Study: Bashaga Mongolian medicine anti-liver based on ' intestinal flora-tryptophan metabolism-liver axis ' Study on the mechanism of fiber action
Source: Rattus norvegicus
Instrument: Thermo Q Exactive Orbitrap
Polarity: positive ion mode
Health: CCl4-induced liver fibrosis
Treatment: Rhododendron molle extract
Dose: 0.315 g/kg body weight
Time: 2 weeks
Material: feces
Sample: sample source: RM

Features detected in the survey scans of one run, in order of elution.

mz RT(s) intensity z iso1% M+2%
256.2996 314 1.5e6 - - -
313.2370 314 1.1e6 1 23 -
190.0499 314 4.0e5 - - -
453.3001 316 2.7e6 1 33 -
228.1957 316 2.2e6 - - -
150.0550 316 2.0e6 - - -
207.1743 316 1.3e6 - - -
219.1742 316 1.1e6 - - -
593.3324 316 9.7e5 1 51 -
137.0234 316 8.7e5 - - -
435.2891 316 8.3e5 - - -
395.3307 316 5.6e5 - - -
250.1776 316 5.2e5 - - -
259.2056 316 5.0e5 - - -
233.1898 316 4.9e5 - - -
309.2787 316 4.0e5 - - -
191.1430 316 4.0e5 - - -
311.6980 316 4.0e5 - - -
111.5221 316 3.9e5 - - -
397.2733 316 3.1e5 - - -
199.9879 316 2.8e5 - - -
153.0110 316 2.6e5 - - -
280.2633 318 2.3e6 1 13 -
433.3312 318 2.2e6 1 30 103
489.3574 318 1.9e6 1 29 -
419.8443 318 1.8e6 2 63 -
298.2739 318 1.8e6 1 20 -
268.2633 318 1.7e6 - - -
353.2300 318 1.6e6 1 15 -
428.8498 318 1.6e6 2 50 -
410.8393 318 1.6e6 2 62 -
467.3152 318 1.3e6 1 35 -
539.2980 318 1.1e6 - - -
286.2738 318 1.1e6 - - -
385.2371 318 9.7e5 - - -
463.3152 318 8.9e5 - - -
193.1587 318 8.6e5 - - -
363.3001 318 6.8e5 - - -
801.3080 318 6.5e5 - - -
505.2979 318 6.5e5 - - -
482.3474 318 5.9e5 - - -
109.1015 318 5.2e5 - - -
389.3194 318 4.8e5 - - -
413.3417 318 4.2e5 - - -
245.1899 318 3.9e5 - - -
102.0918 318 3.4e5 - - -
227.1793 318 3.0e5 - - -
523.2721 318 3.0e5 - - -
494.3472 318 2.9e5 - - -
211.1692 318 2.7e5 - - -
191.1793 318 2.3e5 - - -
416.3240 318 2.1e5 - - -
295.2266 321 1.9e6 1 18 -
688.3736 321 3.7e5 - - -
115.9644 321 2.7e5 - - -
184.0030 321 2.4e5 - - -
277.2160 323 2.2e6 1 19 -
272.2581 323 1.4e6 - - -
277.1797 323 9.4e5 - - -
310.2741 323 6.5e5 - - -
448.3897 323 5.8e5 - - -
403.2838 323 5.8e5 - - -
295.1904 325 1.6e6 - - -
404.3267 325 1.5e6 1 30 -
401.2681 325 7.0e5 - - -
412.2331 325 4.6e5 - - -
412.2910 325 4.4e5 - - -
313.2159 325 3.1e5 - - -
195.1015 325 2.3e5 - - -
364.2327 325 2.2e5 - - -
487.3040 327 2.4e6 1 25 -
447.3099 327 2.0e6 - - -
111.0395 327 1.7e6 - - -
461.3622 327 1.6e6 1 41 -
577.2402 327 1.6e6 - - -
618.3336 327 1.6e6 - - -
426.3216 327 1.4e6 - - -
121.1013 327 1.4e6 - - -
141.9587 327 1.4e6 - - -
529.3499 327 1.3e6 1 25 -
359.3257 327 1.2e6 - - -
110.5221 327 1.1e6 - - -
469.2935 327 1.1e6 - - -
529.2726 327 9.5e5 - - -
184.9855 327 8.9e5 - - -
531.3654 327 8.0e5 1 34 -
428.3242 327 7.5e5 - - -
531.2741 327 7.2e5 - - -
527.3342 327 6.1e5 - - -
547.3241 327 5.4e5 - - -
237.1848 327 5.2e5 - - -
529.3136 327 5.2e5 - - -
679.4377 327 5.0e5 - - -
401.2301 327 4.7e5 - - -
461.2882 327 4.6e5 - - -
527.2981 327 4.4e5 - - -
172.9564 327 4.3e5 - - -
223.9883 327 3.7e5 - - -
463.2667 327 3.6e5 - - -
183.0805 327 3.4e5 - - -
